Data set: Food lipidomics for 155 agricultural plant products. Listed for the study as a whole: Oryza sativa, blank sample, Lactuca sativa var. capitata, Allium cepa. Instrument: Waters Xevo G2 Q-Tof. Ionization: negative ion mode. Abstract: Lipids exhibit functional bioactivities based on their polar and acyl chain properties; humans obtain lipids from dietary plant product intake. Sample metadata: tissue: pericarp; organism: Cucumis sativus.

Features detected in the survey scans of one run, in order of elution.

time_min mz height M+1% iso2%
8.86 219.8488 2.0e2 - -
8.86 134.0349 2.9e2 - -
8.87 696.4659 3.6e2 - -
8.87 755.4418 2.0e2 - -
8.87 199.8048 4.7e2 - -
8.87 219.8446 2.5e2 - -
8.88 694.4556 7.2e2 - -
8.88 107.0236 2.2e2 - -
8.88 320.7178 3.4e2 - -
8.88 124.0512 2.8e2 - -
8.88 159.9784 2.8e2 - -
8.88 257.8180 2.3e2 - -
8.88 101.9335 2.3e2 - -
8.88 123.0575 2.0e2 - -
8.89 322.7140 3.5e2 - -
8.89 146.9616 2.6e2 - -
8.89 951.5091 2.0e2 - -
8.89 299.2023 5.2e2 - -
8.89 698.4839 2.0e2 - -
8.89 729.4222 2.2e2 - -
8.89 142.8807 2.1e2 - -
8.90 137.0321 3.8e2 - -
8.90 288.7526 2.6e2 - -
8.91 754.4391 3.8e2 - -
8.91 134.0402 2.2e2 - -
8.91 756.4521 5.1e2 - -
8.91 219.8471 3.4e2 - -
8.91 121.0381 3.1e2 - -
8.92 697.4805 4.6e2 - -
8.92 157.9364 2.2e2 - -
8.93 231.9310 1.9e2 - -
8.93 734.4646 3.8e2 - -
8.94 937.5383 5.0e2 - -
8.94 142.8836 2.7e2 - -
8.95 320.7186 3.8e2 - -
8.95 732.4553 3.6e2 - -
8.95 952.5214 2.4e2 - -
8.95 136.0530 2.1e2 - -
8.95 146.9634 3.0e2 - -
8.95 778.4362 2.0e2 - -
8.96 672.4705 4.8e2 - -
8.97 697.4882 3.0e2 - -
8.97 221.8417 2.7e2 - -
8.97 767.4289 2.4e2 - -
8.97 758.4549 3.8e2 - -
8.98 696.4718 4.7e2 - -
8.98 142.8786 3.5e2 - -
8.98 144.8809 4.3e2 - -
8.98 137.0105 2.8e2 - -
8.99 692.4422 4.0e2 - -
9.00 694.4535 6.4e2 - -
9.00 195.8080 4.7e2 - -
9.00 320.7241 3.3e2 - -
9.02 322.7187 3.8e2 - -
9.03 694.4623 4.9e2 - -
9.04 146.9630 2.3e2 - -
9.04 734.4720 2.2e2 - -
9.04 692.4334 3.1e2 - -
9.05 144.8831 4.7e2 - -
9.05 732.4465 4.4e2 - -
9.05 697.4789 2.8e2 - -
9.05 937.5490 2.7e2 65 -
9.05 318.7176 2.4e2 - -
9.06 320.7161 4.2e2 - -
9.06 699.4993 2.2e2 - -
9.06 670.4579 7.1e2 - -
9.06 756.4595 5.4e2 - -
9.06 692.4546 3.5e2 - -
9.06 754.4404 3.4e2 - -
9.06 146.9671 3.3e2 - -
9.07 115.9211 3.0e2 - -
9.08 322.7161 3.5e2 - -
9.08 733.4516 3.2e2 - -
9.08 734.4699 2.6e2 - -
9.08 696.4795 3.4e2 - -
9.09 754.4251 3.2e2 - -
9.09 694.4433 4.6e2 - -
9.09 219.8486 4.0e2 - -
9.10 142.8822 2.9e2 - -
9.10 107.0232 2.7e2 - -
9.10 685.4854 2.2e2 - -
9.10 106.0417 3.2e2 - -
9.10 324.7137 2.1e2 - -
9.11 322.7111 4.2e2 - -
9.11 694.4635 3.9e2 - -
9.11 755.4351 2.5e2 - -
9.11 134.0377 2.4e2 - -
9.14 197.8097 5.1e2 - -
9.14 672.4739 4.3e2 - -
9.14 137.0317 3.1e2 - -
9.14 219.8437 2.9e2 - -
9.14 697.4877 4.1e2 - -
9.14 144.8801 2.8e2 - -
9.15 255.8239 2.0e2 - -
9.15 120.0550 3.2e2 - -
9.16 758.4776 2.5e2 - -
9.16 953.5337 2.0e2 - -
9.16 160.0510 2.0e2 - -
9.16 670.4632 4.6e2 - -
9.16 142.8845 3.2e2 - -
